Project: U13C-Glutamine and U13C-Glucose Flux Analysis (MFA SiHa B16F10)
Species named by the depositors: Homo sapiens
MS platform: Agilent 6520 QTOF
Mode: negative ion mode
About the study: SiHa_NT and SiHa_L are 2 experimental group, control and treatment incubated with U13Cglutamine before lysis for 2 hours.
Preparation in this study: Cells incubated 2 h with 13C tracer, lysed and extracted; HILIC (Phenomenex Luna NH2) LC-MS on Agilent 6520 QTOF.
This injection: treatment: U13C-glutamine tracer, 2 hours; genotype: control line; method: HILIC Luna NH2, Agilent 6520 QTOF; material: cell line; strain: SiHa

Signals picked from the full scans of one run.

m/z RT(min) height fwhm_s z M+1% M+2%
325.022 1.97 3.9e3 17 1 23 44
247.043 2.01 5.6e3 45 1 15 -
174.956 2.06 5.0e3 27 - - -
286.912 2.07 4.6e3 20 - - -
186.973 2.19 4.8e3 26 - - -
473.219 2.32 8.2e3 31 1 32 -
205.160 2.34 8.0e3 30 1 20 -
445.187 2.36 5.4e3 30 - - -
289.084 2.37 3.5e3 22 1 26 -
599.231 2.52 3.9e3 20 1 51 -
405.156 2.54 8.9e3 18 1 32 15
239.062 2.54 4.3e3 18 - - -
211.079 2.56 4.1e3 16 - - -
165.040 2.57 3.4e3 16 - - -
271.100 2.59 7.4e3 22 1 20 13
264.160 2.62 1.8e4 12 1 23 2
996.011 2.62 9.4e3 53 1 25 -
966.996 2.62 7.7e3 52 1 20 -
966.000 2.64 6.1e3 64 - - -
582.375 2.67 1.1e4 14 1 34 -
391.288 2.67 8.3e3 39 - - -
554.345 2.69 1.0e4 14 1 36 -
580.361 2.69 6.4e3 15 1 38 -
265.157 2.69 4.0e3 5 - - -
566.364 2.69 3.8e3 14 1 29 66
388.155 2.74 1.8e4 16 - - -
389.159 2.79 5.3e3 14 - - -
557.170 2.86 4.9e3 60 - - -
285.097 2.86 3.9e3 91 - - -
215.032 2.87 4.7e4 141 1 8 -
285.044 2.87 5.0e3 101 - - -
554.158 2.87 3.3e3 55 - - -
555.155 2.91 6.4e3 56 - - -
361.007 2.91 5.8e3 56 1 25 -
217.033 2.92 1.8e4 141 - - -
248.972 2.92 5.5e3 50 - - -
865.502 3.01 3.9e3 18 1 65 -
421.226 3.02 1.0e5 15 1 23 8
351.219 3.02 3.3e3 16 1 20 -
733.549 3.04 1.5e4 20 1 47 31
321.210 3.04 3.4e3 14 - - -
337.206 3.06 3.5e3 17 1 23 -
307.194 3.07 5.9e3 15 1 19 -
381.231 3.07 3.5e3 15 1 27 -
465.303 3.09 3.0e4 16 1 32 13
429.080 3.09 6.3e3 15 1 36 -
293.179 3.11 1.2e4 15 1 17 10
759.565 3.12 1.6e4 22 1 49 -
464.313 3.14 3.6e3 18 - - -
309.174 3.14 3.5e3 16 - - -
819.518 3.16 1.5e4 18 1 54 -
349.205 3.16 4.4e3 9 1 20 -
478.295 3.16 3.8e3 17 - - -
279.163 3.17 4.7e3 15 1 19 -
436.283 3.17 3.4e3 20 - - -
265.147 3.21 2.0e4 16 1 17 6
339.199 3.21 1.3e4 16 1 24 11
492.345 3.24 4.9e3 17 - - -
325.184 3.26 2.5e4 16 1 22 8
282.033 3.26 3.9e3 118 - - -
283.030 3.27 1.4e4 120 1 19 -
771.526 3.27 7.8e3 21 1 46 -
399.115 3.29 5.0e3 108 - - -
367.106 3.34 2.7e5 111 - - -
366.109 3.34 6.1e4 112 - - -
297.152 3.36 7.8e3 16 1 20 -
797.533 3.37 4.4e3 23 - - -
339.110 3.42 6.6e3 74 - - -
209.084 3.51 5.4e3 19 - - -
761.580 3.54 4.0e4 24 1 49 29
773.546 3.54 2.2e4 20 1 52 18
745.505 3.54 7.5e3 33 1 46 -
764.562 3.54 4.8e3 27 - - -
616.470 3.56 6.4e3 25 - - -
799.548 3.56 4.8e3 20 - - -
327.233 3.57 1.0e4 21 1 29 -
687.543 3.57 4.6e3 28 - - -
832.651 3.62 1.4e4 22 1 51 19
329.248 3.62 4.4e3 21 - - -
507.298 3.62 3.9e3 22 1 42 -
719.486 3.62 3.7e3 20 - - -
464.330 3.66 6.1e3 20 - - -
212.088 3.66 5.5e3 77 - - -
151.060 3.66 5.4e3 90 - - -
303.232 3.66 3.7e3 20 1 30 -
800.547 3.66 3.5e3 36 - - -
465.335 3.69 3.4e3 21 - - -
283.264 3.71 1.9e5 20 1 19 3
463.327 3.72 2.2e4 21 - - -
379.251 3.72 4.8e3 21 1 35 -
281.248 3.74 5.6e4 21 1 21 -
461.311 3.74 7.5e3 22 1 28 -
279.233 3.74 6.8e3 22 1 26 -
788.543 3.77 7.7e3 32 1 50 34
269.247 3.79 5.8e3 15 1 20 -
187.008 3.81 1.4e4 18 - - -
351.220 3.81 7.0e3 23 1 25 -
859.613 3.81 4.5e3 25 - - -
255.233 3.84 2.5e5 21 1 17 4
435.296 3.84 2.3e4 24 1 28 16
747.519 3.89 2.5e4 24 1 48 22
253.217 3.89 2.0e4 23 1 21 -
297.243 3.91 6.8e3 26 1 24 -
241.217 3.92 5.7e3 23 1 19 -
130.088 3.96 6.0e5 65 1 7 -
371.134 3.96 1.6e4 98 - - -
304.052 3.96 4.0e3 70 - - -
95.014 3.97 3.5e3 109 - - -
368.116 3.99 6.0e4 109 - - -
370.126 4.00 2.1e4 104 - - -
227.201 4.00 1.3e4 27 - - -
132.092 4.02 4.8e3 62 - - -
354.052 4.02 4.6e3 19 - - -
180.059 4.04 1.8e4 145 - - -
369.120 4.07 1.3e5 105 - - -
311.154 4.07 5.6e4 64 - - -
353.049 4.07 2.0e4 25 - - -
313.166 4.07 3.8e3 59 - - -
387.185 4.10 8.0e3 77 - - -
881.519 4.10 4.3e3 22 - - -
310.151 4.12 4.1e5 60 - - -
181.071 4.12 9.2e4 105 1 8 -
371.060 4.12 6.9e3 19 - - -
342.159 4.12 5.3e3 94 - - -
762.523 4.12 4.3e3 23 - - -
89.025 4.14 6.1e4 71 1 4 -
312.162 4.14 2.6e4 59 - - -
85.030 4.14 8.2e3 107 - - -
269.212 4.14 6.6e3 28 1 21 -
907.535 4.14 3.4e3 22 1 60 -
161.045 4.15 2.4e4 71 - - -
131.036 4.15 7.6e3 70 - - -
119.036 4.17 4.5e4 87 - - -
547.168 4.17 2.5e4 105 1 25 -
546.172 4.19 6.5e3 96 - - -
277.019 4.20 3.7e3 20 1 26 -
883.533 4.22 2.3e4 20 1 54 -
143.035 4.22 1.3e4 76 - - -
328.136 4.22 3.6e3 17 - - -
179.056 4.24 2.5e5 146 - - -
59.015 4.24 2.9e4 101 - - -
113.025 4.24 2.8e4 107 - - -
101.025 4.25 1.2e4 77 - - -
857.519 4.25 8.8e3 22 1 56 -
909.551 4.25 8.1e3 24 1 55 -
157.036 4.25 4.4e3 49 - - -
831.502 4.25 3.9e3 17 1 45 -
71.015 4.29 1.2e4 78 - - -
298.147 4.29 1.1e4 49 - - -
107.036 4.30 5.0e3 59 - - -
720.496 4.32 7.6e3 26 - - -
149.045 4.32 5.3e3 61 - - -
833.518 4.34 5.1e4 20 1 49 -
536.181 4.34 3.7e3 33 - - -
623.415 4.34 3.6e3 25 - - -
114.029 4.34 3.3e3 49 - - -
911.565 4.35 6.2e3 25 1 53 -
296.135 4.37 2.0e5 54 1 13 -
859.534 4.37 2.1e4 22 1 47 -
807.502 4.37 1.4e4 20 1 47 20
885.549 4.39 3.8e4 25 1 54 -
356.118 4.39 9.4e3 34 - - -
269.147 4.39 7.3e3 59 - - -
721.499 4.39 3.8e3 25 1 34 -
150.054 4.49 4.7e3 57 - - -
775.549 4.50 5.3e3 27 1 65 -
168.066 4.52 1.7e4 49 - - -
293.176 4.52 4.3e3 37 - - -
861.550 4.57 4.0e4 32 1 47 -
285.106 4.57 4.7e3 53 - - -
373.174 4.59 8.4e3 66 - - -
198.074 4.59 3.4e3 76 - - -
835.533 4.60 3.1e4 36 1 47 -
255.133 4.65 5.4e3 38 - - -
837.540 4.65 5.3e3 38 - - -
253.122 4.67 6.1e3 7 1 23 -
344.135 4.75 1.0e5 53 1 18 6
406.155 4.82 5.1e3 53 - - -
303.132 4.82 5.1e3 35 1 24 -
116.072 4.84 3.4e5 79 1 7 -
253.123 4.84 6.1e3 30 - - -
271.100 4.85 8.8e3 59 - - -
465.173 4.85 4.9e3 36 1 39 20
157.123 4.87 2.2e4 43 1 12 -
285.098 4.87 6.0e3 220 - - -
405.153 4.90 1.5e4 67 - - -
599.232 4.90 4.2e3 45 1 48 -
790.558 4.92 7.4e3 54 1 50 -
171.138 4.94 5.0e3 45 - - -
351.132 5.02 3.8e3 45 - - -
887.566 5.04 3.3e4 32 1 55 -
714.507 5.04 5.0e3 35 1 51 -
764.526 5.04 4.2e3 48 1 53 35
816.575 5.05 8.7e3 50 1 55 -
746.512 5.05 6.1e3 36 - - -
164.071 5.07 3.8e5 51 - - -
166.076 5.07 4.0e3 48 - - -
792.547 5.07 3.4e3 49 - - -
147.045 5.09 2.3e4 51 - - -
390.149 5.15 4.6e3 38 - - -
